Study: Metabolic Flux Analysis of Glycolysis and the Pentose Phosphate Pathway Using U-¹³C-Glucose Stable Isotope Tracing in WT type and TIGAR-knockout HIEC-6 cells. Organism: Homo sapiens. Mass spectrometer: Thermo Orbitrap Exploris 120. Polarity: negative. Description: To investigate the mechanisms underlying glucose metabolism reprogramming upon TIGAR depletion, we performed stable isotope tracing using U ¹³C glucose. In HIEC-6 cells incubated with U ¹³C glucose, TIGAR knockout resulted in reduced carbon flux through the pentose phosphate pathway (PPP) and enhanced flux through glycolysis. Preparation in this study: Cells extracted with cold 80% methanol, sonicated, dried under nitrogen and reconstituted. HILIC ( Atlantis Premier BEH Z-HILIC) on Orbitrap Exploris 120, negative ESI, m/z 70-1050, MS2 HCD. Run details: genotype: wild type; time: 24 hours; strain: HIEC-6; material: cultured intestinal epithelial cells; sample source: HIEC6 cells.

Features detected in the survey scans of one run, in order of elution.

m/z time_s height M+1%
556.4917 213 5.9e5 -
708.3513 213 5.7e5 -
558.4890 213 5.5e5 -
634.4189 213 4.2e5 -
856.2158 213 2.6e5 38
998.0899 213 2.2e5 -
138.8901 214 1.1e6 -
112.8961 214 1.0e6 -
285.0015 214 6.7e5 -
632.4215 214 6.3e5 -
1008.0759 214 5.8e5 -
554.4945 214 4.7e5 -
780.2868 214 4.4e5 -
178.8588 214 4.2e5 -
1000.0868 214 4.1e5 -
702.3596 214 4.0e5 -
628.4269 214 4.0e5 -
160.9355 214 3.5e5 -
778.2892 214 3.5e5 -
182.8616 214 2.8e5 -
114.9207 214 2.7e5 -
636.4160 214 2.4e5 -
478.5648 214 2.2e5 -
138.8959 214 2.2e5 -
156.9908 214 9.7e5 -
706.3540 214 8.7e5 -
1004.0810 214 8.7e5 16
195.8108 214 8.6e5 -
704.3567 214 6.7e5 -
630.4241 214 5.9e5 -
336.6914 214 5.4e5 -
782.2840 214 4.6e5 -
112.8972 214 3.9e5 -
174.8609 214 3.5e5 -
817.2533 214 3.2e5 -
854.2191 214 2.7e5 -
1010.0730 214 2.6e5 -
1041.0480 214 2.1e5 76
784.2815 214 2.0e5 -
258.7642 214 1.5e6 -
332.6969 214 1.2e6 -
256.7671 214 1.2e6 -
260.7614 214 9.5e5 -
482.5592 214 5.9e5 -
180.8596 214 5.3e5 -
484.5563 214 3.8e5 -
710.3487 214 3.7e5 -
818.2519 214 3.4e5 71
406.6293 214 3.3e5 -
560.4862 214 3.2e5 -
114.0561 214 2.9e5 -
118.8997 214 2.2e5 -
852.2216 214 2.0e5 -
229.1346 214 2.0e5 -
334.6941 214 1.1e6 -
153.8686 214 9.7e5 -
323.1071 214 9.3e5 -
330.6997 214 8.0e5 -
155.8656 214 7.4e5 -
858.2138 214 3.1e5 -
486.5539 214 2.4e5 -
182.8346 214 2.1e5 -
114.9493 215 9.2e5 -
159.9393 215 6.7e5 -
117.9287 215 6.1e5 -
114.9341 215 3.1e5 -
262.7588 215 2.8e5 -
98.9491 215 2.6e5 -
187.8847 215 2.6e5 -
130.0874 215 1.3e6 -
379.1456 215 1.1e6 -
102.0197 215 6.2e5 -
373.1255 215 5.9e5 -
112.9225 215 5.1e5 -
282.8087 215 4.0e5 -
280.8115 215 3.4e5 -
123.0484 215 2.1e6 -
113.0244 215 1.1e6 -
116.0717 215 7.9e5 -
119.0350 215 6.4e5 -
356.7413 215 2.8e5 -
378.7885 215 2.3e5 -
528.6510 215 2.0e5 -
306.8533 216 5.0e5 -
380.7857 216 3.1e5 -
576.7398 216 2.0e5 -
450.9219 216 1.2e6 11
211.9292 216 8.3e5 -
304.8560 216 6.0e5 -
402.8329 216 4.4e5 -
230.9234 216 4.1e5 -
210.9313 216 3.8e5 -
336.9710 216 3.7e5 -
404.8303 216 3.4e5 -
600.7844 216 2.5e5 -
698.7613 216 2.3e5 -
674.7168 216 2.0e5 -
254.9679 216 1.4e6 8
328.9005 216 1.2e6 6
426.8774 216 6.3e5 10
